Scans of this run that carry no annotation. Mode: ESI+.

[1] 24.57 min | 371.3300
(353.0423 41);(329.0067 99);(310.9959 84);(268.9497 63);(195.0357 999);(116.9677 129)

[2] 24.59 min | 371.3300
(355.0886 219);(354.2858 445);(353.3832 999);(343.2966 63);(335.2321 75);(329.0594 543);(325.3129 63);(315.1628 226);(313.0628 103);(311.1660 213);(295.0584 129);(287.1644 189);(283.1811 65);(273.1233 51);(268.2807 115);(259.1717 259);(241.0926 116);(231.1360 118);(195.1323 95);(177.1563 73);(147.0865 115);(129.1355 112)

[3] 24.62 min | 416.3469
(407.4464 46);(399.2755 717);(398.3644 999);(381.3365 253);(380.2492 72);(375.1263 50);(373.2228 85);(372.2385 73);(370.3568 115);(359.1086 107);(357.1148 80);(356.3272 119);(354.1483 51);(353.3190 62);(343.2708 48);(339.0422 52);(332.1804 50);(297.3401 87);(296.1732 48);(283.3297 82);(236.9545 61);(148.9940 58)

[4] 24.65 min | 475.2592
(419.1974 999);(401.1870 589);(363.1349 725);(345.1244 454);(307.0723 188);(289.0620 114)

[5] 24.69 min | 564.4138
(546.5222 47);(508.4611 450);(481.4241 73);(480.4552 999)

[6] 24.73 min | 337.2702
(320.3633 187);(319.2718 999);(301.2677 171);(295.1839 41);(291.3485 40);(281.2578 58);(279.2053 53);(277.2908 67);(263.2894 52);(249.2976 44);(235.2001 48);(193.0539 42);(123.1521 54)

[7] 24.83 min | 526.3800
(526.3757 264);(508.3655 103);(470.1202 274);(469.1160 44);(239.0462 51);(186.0775 270);(185.0767 388);(184.0730 999);(105.1102 154);(104.1069 465)

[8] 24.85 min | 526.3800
(509.4190 133);(508.4382 999);(470.1909 129);(185.0469 55);(184.0975 108)

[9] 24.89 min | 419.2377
(401.3256 60);(297.2275 999);(221.1644 460);(219.1607 73);(193.1322 192);(117.0478 316)

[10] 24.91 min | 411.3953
(403.0952 72);(394.2505 251);(393.2718 999);(379.4063 62);(375.2544 149);(369.0696 168);(365.3403 108);(363.7948 50);(355.1835 160);(353.1945 103);(352.2314 118);(351.3260 140);(327.1827 71);(323.2702 129);(304.9035 50);(293.2083 62);(285.2994 92);(229.2720 48);(225.1429 55);(217.0296 92);(140.1169 161);(99.1337 50)

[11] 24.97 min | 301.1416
(292.7735 49);(283.2651 999);(264.2866 84);(259.1127 70);(257.1295 78);(245.2392 94);(241.2050 157);(235.2460 83);(217.1852 112);(213.1393 53);(210.1946 51);(205.1807 41);(201.1500 82);(187.1842 56);(177.1559 51);(175.1685 123)

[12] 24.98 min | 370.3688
(352.3571 384);(328.0820 48);(324.3263 99);(310.9973 51);(268.9511 55);(195.0357 999);(183.1741 49);(116.9678 230);(106.0860 82)

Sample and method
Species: Homo sapiens
Mass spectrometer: LTQ Orbitrap Velos
Study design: Primary human airway epithelial cells were infected with icMERS-CoV or mock-infected and collected over a time course (0 to 48 h) for lipidomics. The design allows comparison of infected versus mock cells at matched time points.
Sample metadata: material: primary human airway epithelial cells; extract: MPLEx chloroform/methanol, organic phase; treatment: mock infection; method: lipidomics, positive mode, LTQ Orbitrap Velos, HSS T3 column; time: 48 h
Project: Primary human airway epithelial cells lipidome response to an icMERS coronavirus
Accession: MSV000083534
